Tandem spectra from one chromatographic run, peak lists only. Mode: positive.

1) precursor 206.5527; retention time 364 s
197.007 55
184.002 4
178.997 42
168.993 7
164.958 3
160.988 19
150.982 22
147.979 5
116.996 5
106.036 5
105.031 100
95.047 22
77.037 11

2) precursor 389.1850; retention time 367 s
389.184 82
387.253 5
387.202 4
285.056 7
234.077 13
233.074 100
215.019 12
197.007 20
190.952 5
178.996 4
154.930 4
149.055 15
105.031 12

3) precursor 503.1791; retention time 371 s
501.327 1
387.065 1
373.214 1
337.120 2
285.058 2
282.078 9
267.048 1
193.081 4
163.070 1
150.059 10
149.056 100
121.027 1
105.030 13
99.041 2

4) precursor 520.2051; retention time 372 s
517.360 1
403.126 1
337.119 3
333.083 2
193.080 7
185.073 4
184.069 52
163.071 1
150.060 10
149.056 100
124.998 2
105.031 11
99.042 4

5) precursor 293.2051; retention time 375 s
293.203 100
285.057 6
215.017 26
197.008 15
179.000 10
165.121 7
160.986 6
159.111 5
151.107 38
149.058 5
133.097 5
119.081 5
105.031 14
95.047 9

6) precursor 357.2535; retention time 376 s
357.253 100
355.275 3
296.253 2
267.070 2
249.059 14
231.049 4
215.015 2
197.006 2
192.997 2
163.072 9
149.056 3
142.156 3
105.030 12
95.082 2

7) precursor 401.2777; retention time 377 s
401.278 100
399.297 3
285.059 2
249.058 1
229.068 1
215.021 6
197.008 3
178.996 2
169.046 1
163.071 2
151.037 2
149.056 10
133.966 1
105.030 5

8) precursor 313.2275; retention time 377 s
313.228 23
293.205 5
249.061 1
215.018 2
197.008 1
150.059 5
149.056 100
106.035 2
105.031 38
95.046 2

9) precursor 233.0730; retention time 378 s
215.017 10
192.998 10
174.988 9
146.992 6
128.981 8
119.027 5
110.973 12
105.029 8
101.020 100
73.028 17

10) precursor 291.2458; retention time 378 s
249.060 21
215.015 95
197.008 100
178.998 37
168.989 20
165.124 19
164.119 17
150.983 16
121.098 17
107.082 20
105.031 30
98.094 27
95.082 20
89.058 21

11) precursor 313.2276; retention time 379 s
313.227 21
293.204 2
215.017 1
150.060 6
149.056 100
106.034 2
105.031 38
95.046 1

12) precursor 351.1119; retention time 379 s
351.113 100
329.186 4
311.181 6
225.049 4
215.018 6
195.118 6
133.081 14
106.035 6
105.030 19
89.057 12
85.096 8

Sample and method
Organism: Homo sapiens
Instrument: maXis
Preparation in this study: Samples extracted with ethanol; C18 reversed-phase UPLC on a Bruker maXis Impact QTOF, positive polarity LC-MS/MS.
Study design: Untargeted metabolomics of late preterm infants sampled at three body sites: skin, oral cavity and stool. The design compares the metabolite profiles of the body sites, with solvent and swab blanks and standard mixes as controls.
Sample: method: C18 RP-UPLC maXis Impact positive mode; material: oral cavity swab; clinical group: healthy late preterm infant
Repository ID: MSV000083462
